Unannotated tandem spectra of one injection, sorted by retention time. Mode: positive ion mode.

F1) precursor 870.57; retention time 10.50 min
ProductMz	relative abundance
459.2177	14
460.2245	6
461.2336	3
492.2520	4
519.2390	7
531.2399	4
532.2452	4
533.2550	100
592.2681	34
593.2760	60

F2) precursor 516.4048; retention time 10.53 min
ProductMz	relative abundance
81.0704	28
84.0812	14
93.0702	17
95.0859	20
107.0857	20
108.0811	15
109.1014	14
110.0967	17
121.1013	21
133.1010	15
150.1275	14
164.1432	15
165.1508	24
190.1588	22
204.1746	100
236.2006	50
272.2369	21
346.2747	18
384.3259	15
466.3672	14
484.3796	35
516.4080	15

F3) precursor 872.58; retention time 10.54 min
ProductMz	relative abundance
459.2175	14
460.2221	11
461.2298	7
492.2513	4
519.2381	5
520.2434	4
532.2446	3
533.2548	100
534.2579	55
535.2604	7
592.2680	27
593.2748	70
594.2785	37
595.2815	5

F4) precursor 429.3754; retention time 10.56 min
ProductMz	relative abundance
57.0708	19
69.0707	6
71.0864	15
81.0708	7
85.1021	7
95.0863	8
109.1019	5
149.0969	10
163.1124	14
164.0838	7
165.0917	100
166.0949	6
175.1124	7
177.0917	14
190.1598	5
191.1074	14
204.1754	31
205.1232	14
219.1383	5
272.2381	9
311.2953	5
398.3069	9

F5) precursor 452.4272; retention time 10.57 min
ProductMz	relative abundance
67.0554	9
69.0711	72
70.0663	10
81.0711	100
93.0711	18
95.0867	45
98.0977	8
105.0711	9
107.0868	21
109.1023	21
110.0977	63
119.0866	10
121.1023	21
122.0976	7
123.1179	12
133.1025	8
135.1179	14
137.1336	8
147.1184	7
149.1336	9
161.1341	10
178.1604	15

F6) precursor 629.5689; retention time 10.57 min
ProductMz	relative abundance
67.0555	14
69.0711	36
81.0711	100
83.0868	17
93.0711	38
95.0867	93
105.0711	18
107.0868	58
109.1024	73
119.0867	31
121.1024	50
123.1181	40
133.1024	22
135.1180	48
137.1336	20
147.1180	26
149.1338	43
159.1180	20
161.1338	25
163.1496	23
173.1337	17
175.1496	18

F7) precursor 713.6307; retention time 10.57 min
ProductMz	relative abundance
67.0554	21
69.0711	31
81.0711	100
83.0866	18
93.0710	45
95.0867	80
105.0710	24
107.0867	52
109.1024	66
119.0867	34
121.1024	51
123.1180	28
133.1022	26
135.1180	36
145.1024	17
147.1179	32
149.1337	38
159.1181	23
161.1337	29
163.1495	21
173.1339	21
175.1495	19

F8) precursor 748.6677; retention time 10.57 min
ProductMz	relative abundance
55.0555	12
67.0555	27
69.0711	31
79.0554	17
81.0711	100
83.0866	9
91.0556	12
93.0711	53
95.0867	69
105.0711	30
107.0867	43
109.1024	51
119.0867	30
121.1024	46
123.1180	13
133.1025	20
135.1181	23
145.1019	9
147.1183	19
149.1336	17
159.1181	18
161.1340	17

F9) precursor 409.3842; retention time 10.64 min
ProductMz	relative abundance
69.0706	36
81.0706	59
83.0860	17
93.0704	23
95.0861	100
97.1018	14
107.0860	45
109.1016	77
119.0858	15
121.1015	45
123.1172	44
133.1014	16
135.1171	43
137.1328	36
147.1169	29
149.1326	61
161.1324	23
163.1483	30
175.1487	16
189.1641	18
191.1800	28
203.1796	19

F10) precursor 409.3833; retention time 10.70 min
ProductMz	relative abundance
69.0705	33
81.0704	55
83.0861	18
93.0703	19
95.0859	100
107.0858	41
109.1015	89
111.1170	15
121.1014	39
123.1169	57
133.1011	21
135.1167	52
137.1327	38
147.1167	24
149.1325	56
161.1327	18
163.1476	28
175.1478	17
189.1640	15
191.1795	29
203.1785	17
217.1952	16

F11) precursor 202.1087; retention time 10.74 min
ProductMz	relative abundance
79.0297	5
93.0450	6
119.0604	3
120.0557	17
121.0634	4
134.0712	3
159.1168	3
161.0821	100
162.0872	6
179.0926	7
188.0828	4
202.1086	14

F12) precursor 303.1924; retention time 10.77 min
ProductMz	relative abundance
91.0550	6
107.0858	7
153.1931	6
303.1934	100

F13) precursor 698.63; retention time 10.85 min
ProductMz	relative abundance
63.9412	22
67.0548	17
69.0704	32
81.0703	97
93.0702	40
95.0858	100
97.1014	17
105.0701	17
107.0856	57
109.1013	72
119.0855	32
121.1012	54
123.1168	43
133.1010	25
135.1166	41
147.1166	25
149.1322	46
159.1165	18
161.1322	27
163.1479	21
173.1326	14
189.1638	15

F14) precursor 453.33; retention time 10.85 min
ProductMz	relative abundance
187.0365	14
208.8833	21
219.8747	4
226.8929	23
280.8676	5
285.8152	27
287.8304	5
291.8049	20
307.7984	4
308.8076	70
309.8135	14
313.8103	6
314.8161	4
318.7918	100
325.8106	26
326.8173	21
336.8026	99
343.8212	4
359.8149	4
363.7892	11
381.8022	10
453.3348	50

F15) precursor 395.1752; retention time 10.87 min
ProductMz	relative abundance
57.0706	3
69.0706	3
81.0705	4
95.0861	3
98.0968	100
99.1003	4
159.1169	5
173.1326	3
182.1539	18
311.1171	55
312.1205	5

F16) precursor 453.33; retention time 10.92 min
ProductMz	relative abundance
81.0703	6
187.0363	19
208.8833	16
226.8936	25
285.8147	29
287.8310	10
291.8053	18
298.8226	6
307.7993	5
308.8074	68
309.8149	12
313.8123	5
314.8171	5
318.7915	100
325.8103	23
326.8174	23
336.8023	95
343.8214	6
359.8171	13
363.7887	14
381.7993	13
453.3342	50

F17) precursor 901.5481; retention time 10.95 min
ProductMz	relative abundance
69.0704	5
83.0860	3
471.2171	3
473.1926	4
499.2130	25
500.2237	5
501.2391	3
517.2234	25
518.2279	6
527.2079	6
529.2233	24
530.2263	5
535.2343	4
545.2184	100
546.2214	25
555.2030	9
563.2275	4
573.2134	29
574.2160	7
605.2385	14
606.2424	5

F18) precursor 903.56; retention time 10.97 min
ProductMz	relative abundance
69.0704	6
499.2120	18
500.2182	26
501.2260	13
517.2226	16
518.2275	21
519.2356	9
528.2123	7
529.2231	17
530.2260	24
531.2345	10
536.2407	5
545.2183	51
546.2217	100
547.2251	35
556.2067	8
573.2132	14
574.2169	27
575.2200	13
605.2422	7
606.2415	13
607.2495	6

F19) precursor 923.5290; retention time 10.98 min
ProductMz	relative abundance
523.2096	4
551.2050	100
552.2084	24
569.2169	6
585.2087	5
586.2134	5
595.1948	23
596.1927	5
601.2444	6
627.2264	8
645.2280	7

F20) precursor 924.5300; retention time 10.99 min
ProductMz	relative abundance
523.2093	3
547.2325	3
551.2057	100
552.2090	55
553.2156	5
569.2150	6
570.2204	4
585.2075	5
586.2198	5
595.1952	22
596.2005	11
601.2407	4
627.2186	5
645.2338	9
646.2323	5

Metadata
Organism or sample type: Euphorbiaceae
MS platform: Q-Exactive Plus
Preparation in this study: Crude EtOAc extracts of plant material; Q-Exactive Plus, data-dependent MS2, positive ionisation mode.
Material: plant crude extract
Setting: New Caledonia
Method: Q-Exactive Plus, ddMS2, positive mode
Extract: ethyl acetate
Data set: New Caledonian Euphorbiaceae part1
